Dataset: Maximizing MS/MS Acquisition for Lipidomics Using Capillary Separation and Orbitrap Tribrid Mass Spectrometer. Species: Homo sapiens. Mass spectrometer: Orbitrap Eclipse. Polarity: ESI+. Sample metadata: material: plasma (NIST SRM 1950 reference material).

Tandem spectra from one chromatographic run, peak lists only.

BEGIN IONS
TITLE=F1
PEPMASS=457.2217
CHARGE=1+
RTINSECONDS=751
91.057 9
119.085 100
120.088 7
133.065 4
167.055 37
225.042 22
227.022 4
239.094 36
295.102 3
299.061 22
313.110 2
END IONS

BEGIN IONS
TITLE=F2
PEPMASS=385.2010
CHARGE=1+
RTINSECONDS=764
91.057 9
99.043 3
119.085 100
120.088 57
167.055 13
168.056 5
225.043 14
226.043 19
227.021 3
228.022 3
239.094 14
240.095 20
296.103 3
300.062 4
END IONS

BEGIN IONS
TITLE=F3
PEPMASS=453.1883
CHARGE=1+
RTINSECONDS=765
57.919 4
91.930 4
128.072 5
346.858 4
453.183 100
END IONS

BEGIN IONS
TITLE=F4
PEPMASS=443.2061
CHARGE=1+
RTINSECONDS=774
73.047 10
91.057 3
118.093 3
119.085 100
133.065 5
142.901 3
149.045 15
167.055 11
221.084 46
239.095 41
285.008 4
299.061 6
355.068 3
END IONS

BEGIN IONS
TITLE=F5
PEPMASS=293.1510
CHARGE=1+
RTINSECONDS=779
49.071 2
52.980 2
57.070 3
84.100 2
95.085 3
101.059 19
119.085 3
123.024 100
123.117 3
135.116 2
149.022 2
171.116 2
197.059 8
293.151 40
END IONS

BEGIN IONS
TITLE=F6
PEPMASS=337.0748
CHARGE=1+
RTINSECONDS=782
52.986 17
54.091 22
54.227 27
60.396 16
81.919 18
84.734 18
90.583 18
101.060 24
181.565 62
181.585 100
196.625 18
END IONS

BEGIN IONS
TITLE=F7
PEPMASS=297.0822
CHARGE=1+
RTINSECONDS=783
73.046 30
79.932 5
91.057 18
133.064 7
134.067 14
226.043 10
266.019 20
267.998 11
282.052 100
284.031 40
END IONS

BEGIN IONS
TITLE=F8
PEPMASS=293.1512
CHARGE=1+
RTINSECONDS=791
57.070 3
59.049 2
95.085 3
101.059 19
107.085 3
109.101 3
123.024 100
123.117 4
149.023 4
197.059 11
238.887 2
293.150 3
END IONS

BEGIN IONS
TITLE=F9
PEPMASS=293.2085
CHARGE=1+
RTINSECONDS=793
57.070 2
59.049 2
101.059 16
109.101 2
123.024 100
149.022 4
197.059 9
202.107 2
293.209 4
END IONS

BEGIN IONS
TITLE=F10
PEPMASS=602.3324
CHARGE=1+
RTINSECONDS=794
111.043 5
119.085 100
120.088 35
131.843 5
224.232 4
324.049 5
463.748 5
END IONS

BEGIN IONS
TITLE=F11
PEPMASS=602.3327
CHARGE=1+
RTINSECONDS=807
72.034 5
119.085 100
120.089 33
159.877 5
END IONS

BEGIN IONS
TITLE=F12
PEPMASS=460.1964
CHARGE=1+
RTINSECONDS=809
119.085 100
120.088 58
133.064 13
134.068 7
135.079 4
149.045 8
151.075 6
167.055 5
221.083 8
223.080 5
227.041 6
293.057 9
301.059 6
349.119 9
END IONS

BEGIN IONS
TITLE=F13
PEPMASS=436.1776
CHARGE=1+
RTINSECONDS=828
83.967 3
95.906 3
119.085 100
120.088 56
194.927 3
389.049 3
436.183 4
END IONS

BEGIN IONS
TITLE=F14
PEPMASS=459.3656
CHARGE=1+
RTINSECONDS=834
73.047 17
91.057 9
119.086 11
149.045 55
167.055 30
221.084 45
225.043 65
227.022 14
239.095 40
241.177 100
281.052 17
295.103 10
299.061 27
369.122 5
END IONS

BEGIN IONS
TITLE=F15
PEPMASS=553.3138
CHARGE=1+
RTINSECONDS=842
112.003 3
149.045 4
221.086 6
222.085 5
224.084 4
225.041 6
226.043 7
239.095 6
240.096 8
241.092 4
241.177 10
296.103 4
335.125 100
END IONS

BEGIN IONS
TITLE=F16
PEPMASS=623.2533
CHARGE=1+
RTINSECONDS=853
141.153 3
147.116 3
239.046 10
332.782 4
337.021 6
372.085 3
379.034 10
455.065 16
511.127 54
567.190 100
623.255 16
END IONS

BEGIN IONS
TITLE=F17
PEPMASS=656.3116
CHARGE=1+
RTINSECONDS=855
86.981 2
122.038 3
277.904 3
357.090 3
509.148 22
565.211 100
565.313 3
583.229 5
621.274 70
639.286 5
END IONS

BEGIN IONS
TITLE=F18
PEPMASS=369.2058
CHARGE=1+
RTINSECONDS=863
91.057 3
119.085 100
167.055 69
299.061 20
327.078 5
END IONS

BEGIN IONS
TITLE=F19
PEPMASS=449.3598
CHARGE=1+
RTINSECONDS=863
86.096 100
119.085 95
125.000 32
135.080 36
207.778 34
227.222 31
247.182 32
247.994 27
END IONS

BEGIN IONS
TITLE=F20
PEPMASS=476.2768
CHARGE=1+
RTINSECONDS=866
73.047 19
91.057 8
149.044 78
167.055 50
221.084 100
225.042 96
227.022 15
239.095 84
281.051 34
295.103 66
299.062 62
313.113 9
335.258 20
369.122 37
END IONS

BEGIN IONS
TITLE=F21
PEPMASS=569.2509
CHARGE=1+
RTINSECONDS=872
86.096 3
184.073 100
185.076 21
569.253 14
END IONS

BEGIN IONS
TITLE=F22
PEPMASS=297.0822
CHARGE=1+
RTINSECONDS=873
57.070 5
73.046 34
74.046 8
74.050 6
91.057 17
99.043 5
134.067 5
226.042 11
227.040 6
228.041 7
266.020 17
267.999 5
282.052 100
284.031 47
END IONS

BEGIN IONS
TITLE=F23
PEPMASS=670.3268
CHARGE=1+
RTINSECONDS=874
230.788 6
337.027 10
523.167 14
524.168 39
525.177 7
526.184 17
542.178 11
579.228 12
580.230 100
581.244 8
582.246 45
598.241 90
636.294 53
654.303 82
END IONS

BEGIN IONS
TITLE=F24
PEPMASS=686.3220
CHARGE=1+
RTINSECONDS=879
361.025 7
377.057 6
509.149 11
509.918 7
510.152 25
540.159 8
565.212 18
566.214 100
567.223 13
596.226 10
614.235 27
622.275 41
630.508 7
670.298 39
END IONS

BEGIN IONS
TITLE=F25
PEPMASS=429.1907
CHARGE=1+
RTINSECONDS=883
73.047 10
91.057 6
98.984 12
99.044 3
111.044 3
133.065 100
149.045 8
167.055 4
185.117 4
203.127 5
204.131 4
208.953 3
341.019 4
359.029 11
END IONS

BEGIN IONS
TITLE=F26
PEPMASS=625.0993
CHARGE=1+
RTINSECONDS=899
87.044 100
149.045 4
221.084 10
222.085 7
225.043 9
226.043 5
239.095 11
240.095 8
295.103 7
296.104 7
299.062 4
300.063 3
370.122 3
547.057 14
END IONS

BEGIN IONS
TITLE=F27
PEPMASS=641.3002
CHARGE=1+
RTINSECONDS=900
225.031 33
243.041 47
281.093 33
299.104 94
355.167 36
379.071 89
435.134 20
455.104 19
473.113 16
511.165 45
529.175 85
567.223 20
585.238 100
641.301 39
END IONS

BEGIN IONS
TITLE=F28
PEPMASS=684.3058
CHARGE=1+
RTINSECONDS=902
69.028 3
69.032 3
73.046 4
133.064 4
149.045 3
225.042 4
299.060 3
341.017 4
355.069 10
359.028 18
429.088 12
509.145 5
565.210 38
621.273 100
END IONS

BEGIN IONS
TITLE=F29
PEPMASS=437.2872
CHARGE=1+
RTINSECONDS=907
89.059 6
95.085 5
103.039 4
123.117 5
149.023 4
321.239 15
351.757 4
363.444 5
377.266 8
437.287 100
END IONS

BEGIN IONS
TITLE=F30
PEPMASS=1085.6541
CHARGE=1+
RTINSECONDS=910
86.097 10
104.108 100
146.983 12
312.751 2
483.255 68
507.255 67
542.330 22
566.329 19
END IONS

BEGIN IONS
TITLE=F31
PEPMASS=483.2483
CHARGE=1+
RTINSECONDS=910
81.070 3
86.096 2
95.085 3
104.107 29
105.110 8
146.982 83
176.992 4
184.073 39
185.076 11
337.274 26
359.255 4
439.222 4
465.317 3
483.248 100
END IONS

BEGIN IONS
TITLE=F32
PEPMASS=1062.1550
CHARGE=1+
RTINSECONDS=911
86.097 9
104.108 100
146.983 12
483.256 81
484.258 32
542.330 34
543.328 10
END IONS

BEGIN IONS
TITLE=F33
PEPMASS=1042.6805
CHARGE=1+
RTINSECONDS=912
86.097 5
87.100 4
104.107 92
105.110 23
184.073 100
185.076 30
186.077 15
503.336 8
504.337 8
505.334 5
520.341 17
521.345 40
522.348 40
523.351 19
END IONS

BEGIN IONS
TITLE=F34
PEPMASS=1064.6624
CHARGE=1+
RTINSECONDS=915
86.098 10
104.108 100
105.112 21
146.984 8
184.076 52
483.257 24
484.260 39
485.263 34
486.266 14
520.350 7
521.353 10
543.335 15
544.342 21
545.348 15
END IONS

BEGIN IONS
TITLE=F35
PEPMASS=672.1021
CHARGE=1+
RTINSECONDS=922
184.073 12
252.178 7
259.915 6
337.722 7
439.881 7
672.102 100
END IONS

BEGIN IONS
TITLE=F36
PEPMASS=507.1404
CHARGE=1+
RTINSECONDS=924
86.097 3
104.107 32
123.024 100
124.027 29
184.073 74
367.276 4
412.106 8
490.328 3
END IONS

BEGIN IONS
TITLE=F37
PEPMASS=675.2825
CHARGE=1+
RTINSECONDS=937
151.965 5
184.074 6
231.061 6
675.283 100
END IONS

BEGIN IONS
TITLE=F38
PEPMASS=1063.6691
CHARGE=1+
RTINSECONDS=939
86.097 16
104.108 82
146.983 55
172.141 3
198.090 5
313.275 26
363.290 4
459.248 76
509.263 100
518.322 63
568.335 41
878.896 3
907.617 3
END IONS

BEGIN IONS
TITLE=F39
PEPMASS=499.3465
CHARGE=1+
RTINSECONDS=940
86.096 4
89.060 3
133.085 2
165.091 2
184.073 100
185.076 56
186.078 73
187.081 19
END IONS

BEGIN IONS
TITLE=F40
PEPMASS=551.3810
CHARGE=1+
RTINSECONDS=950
86.096 21
87.099 5
104.107 4
146.981 100
147.985 8
221.084 3
239.094 3
346.333 8
347.336 36
369.318 4
492.308 7
493.311 48
END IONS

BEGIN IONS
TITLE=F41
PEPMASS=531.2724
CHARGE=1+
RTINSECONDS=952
119.085 100
120.089 36
133.064 13
134.068 5
184.073 43
185.076 20
186.077 27
187.081 5
END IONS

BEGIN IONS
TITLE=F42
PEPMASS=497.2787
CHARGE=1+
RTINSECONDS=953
86.097 7
104.107 100
105.111 26
184.074 91
185.077 24
314.277 2
END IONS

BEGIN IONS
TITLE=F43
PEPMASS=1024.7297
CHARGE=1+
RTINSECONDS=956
86.096 5
104.107 24
125.000 2
184.073 100
478.329 5
496.339 17
529.399 7
END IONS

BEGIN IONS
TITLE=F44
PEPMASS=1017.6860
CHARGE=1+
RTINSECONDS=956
86.096 5
104.107 21
125.000 2
184.073 100
478.329 5
496.339 16
522.355 6
END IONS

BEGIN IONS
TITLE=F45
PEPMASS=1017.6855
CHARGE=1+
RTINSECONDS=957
86.096 5
104.107 37
105.110 4
184.073 100
185.076 16
186.078 5
478.331 5
496.341 13
497.344 8
498.347 5
523.358 4
524.362 2
END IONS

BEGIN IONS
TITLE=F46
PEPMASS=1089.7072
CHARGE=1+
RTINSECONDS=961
86.097 6
104.108 30
125.001 3
184.075 100
459.254 6
478.336 5
496.346 17
518.329 3
535.287 6
594.383 14
END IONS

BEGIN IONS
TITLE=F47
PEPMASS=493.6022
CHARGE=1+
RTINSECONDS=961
160.145 6
307.108 13
308.112 16
363.171 42
364.175 100
420.239 40
476.300 9
END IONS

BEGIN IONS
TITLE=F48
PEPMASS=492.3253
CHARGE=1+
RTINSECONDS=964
146.981 100
176.992 4
251.046 2
307.109 11
346.333 41
363.171 47
368.315 2
419.234 17
448.280 4
475.297 4
END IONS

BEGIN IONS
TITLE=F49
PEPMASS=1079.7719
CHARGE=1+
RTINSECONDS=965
86.098 7
104.108 72
146.984 9
346.339 5
491.310 2
492.188 3
492.227 3
492.316 100
551.391 31
END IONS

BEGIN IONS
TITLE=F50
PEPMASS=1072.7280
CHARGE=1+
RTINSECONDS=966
86.098 10
104.108 100
146.984 13
184.076 3
339.294 3
346.339 4
485.187 2
485.272 66
492.316 67
544.347 23
551.390 21
END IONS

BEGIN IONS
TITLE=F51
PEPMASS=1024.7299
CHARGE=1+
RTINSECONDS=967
86.096 4
104.107 68
124.999 2
184.073 100
478.330 8
496.342 31
510.384 8
528.395 30
END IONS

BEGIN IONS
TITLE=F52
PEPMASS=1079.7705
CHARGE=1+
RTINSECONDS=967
86.097 11
104.108 100
105.112 19
146.983 12
184.075 2
346.337 3
347.340 2
492.315 57
493.319 68
494.321 34
551.389 15
552.394 21
553.396 16
END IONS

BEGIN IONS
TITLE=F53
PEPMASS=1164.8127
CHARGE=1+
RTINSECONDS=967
86.096 3
104.107 12
125.000 3
184.073 100
492.311 3
511.390 3
529.402 10
636.427 9
END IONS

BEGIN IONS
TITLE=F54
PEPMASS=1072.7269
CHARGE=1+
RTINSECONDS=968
86.097 12
104.108 100
105.111 18
146.983 10
184.075 11
485.270 24
486.274 26
487.277 17
492.314 26
493.318 28
494.321 16
545.349 9
546.355 8
552.390 8
END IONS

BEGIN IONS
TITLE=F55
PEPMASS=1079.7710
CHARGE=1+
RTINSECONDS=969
86.097 12
104.108 100
146.983 11
184.075 7
345.333 3
346.336 4
447.283 2
491.309 69
492.315 68
550.383 23
551.389 20
END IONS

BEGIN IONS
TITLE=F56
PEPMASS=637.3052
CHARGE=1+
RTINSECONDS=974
147.117 3
184.073 30
239.047 3
337.024 16
338.027 8
393.086 16
394.090 13
469.117 4
470.121 8
525.180 15
526.183 47
581.242 14
582.246 100
END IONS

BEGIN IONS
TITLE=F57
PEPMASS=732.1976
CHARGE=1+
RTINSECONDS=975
95.085 4
97.065 4
109.100 3
119.085 3
133.101 4
147.117 3
175.148 8
184.073 36
192.174 7
208.169 4
210.185 100
218.154 7
236.165 47
254.175 18
END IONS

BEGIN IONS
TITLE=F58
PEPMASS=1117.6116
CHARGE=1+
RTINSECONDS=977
117.894 6
155.058 9
164.057 7
421.292 23
481.314 100
END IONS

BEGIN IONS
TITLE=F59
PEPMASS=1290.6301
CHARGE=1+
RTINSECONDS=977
106.912 4
125.150 5
495.810 7
525.180 24
581.242 89
637.305 100
1261.171 7
END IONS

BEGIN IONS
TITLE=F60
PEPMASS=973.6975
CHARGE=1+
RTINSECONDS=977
155.010 4
216.063 2
272.296 3
315.338 7
345.328 2
346.333 100
426.300 5
469.342 12
487.353 13
END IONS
